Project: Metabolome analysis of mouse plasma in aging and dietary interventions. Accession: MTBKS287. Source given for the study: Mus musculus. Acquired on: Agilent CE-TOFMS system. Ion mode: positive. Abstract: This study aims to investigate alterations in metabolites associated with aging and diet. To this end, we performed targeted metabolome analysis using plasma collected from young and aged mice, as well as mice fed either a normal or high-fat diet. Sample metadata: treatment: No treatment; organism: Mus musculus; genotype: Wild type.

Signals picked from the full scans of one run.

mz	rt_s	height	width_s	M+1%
67.475	639	2.4e3	5	-
66.390	642	6.1e3	9	-
311.254	642	4.7e3	37	-
67.446	643	2.3e3	8	-
101.012	644	2.9e3	6	-
64.018	644	2.8e3	31	-
64.979	644	2.6e3	7	-
66.738	645	4.0e3	6	-
165.014	645	2.6e3	11	-
385.298	645	2.3e3	8	32
487.366	645	3.2e3	9	-
75.082	646	6.6e3	1619	-
66.455	646	5.2e3	6	-
64.960	646	2.2e3	5	-
67.011	647	3.4e3	7	-
164.984	647	2.3e3	11	-
101.009	649	2.6e3	14	-
385.291	649	2.4e3	18	-
93.051	649	4.8e3	18	-
66.160	650	1.3e4	13	-
66.465	650	5.3e3	4	-
66.935	650	3.3e3	10	-
162.131	650	2.2e3	3	-
66.427	651	5.6e3	5	-
88.066	652	6.6e3	5	-
183.211	652	2.4e3	90	-
297.239	653	2.5e3	4	-
201.112	653	2.3e3	11	-
68.020	654	3.9e3	11	-
125.039	654	2.4e3	13	-
116.996	655	5.0e3	13	-
162.990	655	4.0e3	25	-
413.323	655	3.7e3	155	-
165.008	655	2.7e3	6	-
101.009	655	2.6e3	5	-
223.102	655	2.4e3	18	-
219.054	655	4.2e3	34	-
64.019	655	2.6e3	4	-
83.149	656	2.5e3	18	-
66.024	657	8.7e3	3	-
487.366	657	2.9e3	3	-
65.996	657	9.1e3	9	-
93.053	657	4.4e3	3	-
68.021	657	3.8e3	7	-
189.162	658	2.8e3	3	-
67.021	659	3.1e3	6	-
175.121	659	2.6e3	13	-
267.228	660	2.4e3	7	-
107.072	661	3.3e3	21	-
66.992	661	3.1e3	9	-
64.980	661	2.6e3	5	-
101.013	661	2.6e3	6	-
65.846	663	1.1e4	5	-
66.028	663	8.7e3	6	-
66.822	663	3.7e3	9	-
267.234	663	2.3e3	62	-
297.245	663	2.4e3	14	-
66.606	665	4.5e3	7	-
67.233	665	3.0e3	9	-
67.314	665	2.6e3	6	-
165.021	665	2.3e3	6	-
68.017	665	3.8e3	7	-
164.992	665	2.2e3	6	-
117.092	666	8.9e3	493	-
107.069	666	3.6e3	5	-
197.229	666	2.4e3	60	-
385.297	666	2.4e3	7	-
66.418	668	5.7e3	6	-
114.067	669	1.0e4	5	-
64.984	669	2.8e3	6	-
385.290	669	2.4e3	5	-
116.996	669	5.9e3	17	-
162.995	669	4.5e3	23	-
129.032	671	1.2e4	9	-
90.057	671	2.4e3	5	-
87.084	671	2.3e3	7	-
385.297	673	2.3e3	8	-
413.330	674	3.1e3	5	-
87.081	675	2.8e3	59	-
201.111	675	2.4e3	21	-
123.056	676	3.9e3	5	-
385.290	677	2.7e3	13	-
251.073	677	2.7e3	80	-
116.986	679	4.5e3	3	-
65.832	681	1.1e4	8	-
107.072	681	3.4e3	21	-
66.639	681	4.3e3	7	-
100.076	681	2.4e3	13	-
51.106	681	2.3e3	85	-
66.578	682	4.7e3	7	-
97.216	683	2.2e3	6	-
116.996	683	4.8e3	4	-
162.991	683	3.6e3	8	-
67.242	683	2.7e3	7	-
66.160	684	1.3e4	25	-
162.995	684	3.4e3	7	-
182.032	684	3.3e3	41	-
165.008	684	2.7e3	19	-
101.009	684	2.7e3	19	-
223.107	684	2.3e3	9	-
93.050	685	4.4e3	47	-
385.297	685	2.3e3	5	-
170.094	686	9.3e3	5	-
65.977	687	9.0e3	6	-
66.484	687	5.4e3	6	-
100.076	687	2.3e3	35	-
129.033	688	1.2e4	20	-
68.021	689	4.1e3	11	-
64.018	689	2.7e3	24	-
66.931	691	3.2e3	7	-
101.013	691	2.5e3	7	-
165.014	691	2.3e3	6	-
65.949	692	9.0e3	7	-
67.162	692	3.5e3	7	-
66.207	693	1.2e4	6	-
66.813	693	3.8e3	8	-
83.149	693	2.4e3	7	-
197.229	693	2.3e3	39	-
429.319	693	2.3e3	100	-
267.228	694	2.3e3	6	-
68.997	695	5.3e3	20	-
191.141	695	4.3e3	3	-
182.032	696	3.2e3	9	-
183.215	696	2.3e3	15	-
162.995	697	3.8e3	13	-
425.219	699	7.0e3	169	27
66.766	699	3.8e3	11	-
66.879	699	3.3e3	7	-
487.358	699	3.1e3	31	-
66.436	700	5.8e3	7	-
116.996	700	5.1e3	6	-
69.000	700	5.1e3	5	-
165.021	700	2.6e3	5	-
219.054	701	5.0e3	197	-
68.024	701	3.7e3	7	-
67.427	701	2.5e3	10	-
65.949	702	9.2e3	5	-
65.986	703	8.6e3	4	-
66.195	704	1.2e4	8	-
66.615	704	4.5e3	3	-
66.427	705	5.6e3	5	-
66.592	705	4.6e3	6	-
64.980	705	2.7e3	11	-
355.287	705	5.8e3	4	-
68.021	707	4.1e3	11	-
66.893	707	3.3e3	6	-
64.951	707	2.3e3	7	-
66.681	708	4.0e3	8	-
66.502	709	5.0e3	8	-
66.634	709	4.5e3	8	-
116.996	710	5.0e3	5	-
165.007	710	2.8e3	10	-
67.318	710	2.6e3	5	-
66.808	711	3.6e3	7	-
297.238	711	2.9e3	8	-
84.962	711	2.9e3	134	-
162.995	712	3.7e3	14	-
64.886	712	2.3e3	12	-
182.033	714	3.0e3	15	-
66.691	715	3.9e3	5	-
66.884	715	3.2e3	5	-
385.298	715	2.5e3	3	-
129.033	716	1.2e4	27	-
66.936	716	3.3e3	5	-
66.319	717	6.9e3	5	-
311.254	717	4.6e3	106	-
107.072	717	3.5e3	15	-
66.296	717	6.6e3	3	-
66.024	719	8.5e3	6	-
182.038	719	2.5e3	10	-
66.211	719	9.2e3	5	-
67.171	720	3.3e3	7	-
385.291	721	2.5e3	34	27
165.015	723	2.6e3	5	-
164.984	723	2.3e3	5	-
66.700	723	4.1e3	8	-
67.332	723	2.5e3	9	-
165.007	724	2.9e3	12	-
67.181	725	3.6e3	12	-
67.162	726	3.6e3	9	-
66.785	728	3.7e3	5	-
116.986	729	4.1e3	7	-
117.010	729	2.5e3	7	-
87.080	729	2.5e3	7	-
197.229	729	2.3e3	12	-
68.999	731	5.3e3	11	-
66.738	731	3.9e3	7	-
67.399	731	2.4e3	5	-
64.923	731	2.3e3	4	-
183.211	731	2.2e3	26	-
93.054	732	4.3e3	3	-
97.203	732	2.2e3	8	-
165.015	733	2.9e3	19	-
64.980	733	2.6e3	9	-
116.996	733	4.7e3	8	-
182.033	734	3.1e3	15	-
67.361	734	2.4e3	13	-
101.009	735	3.1e3	95	-
164.984	735	2.2e3	19	-
183.215	735	2.3e3	4	-
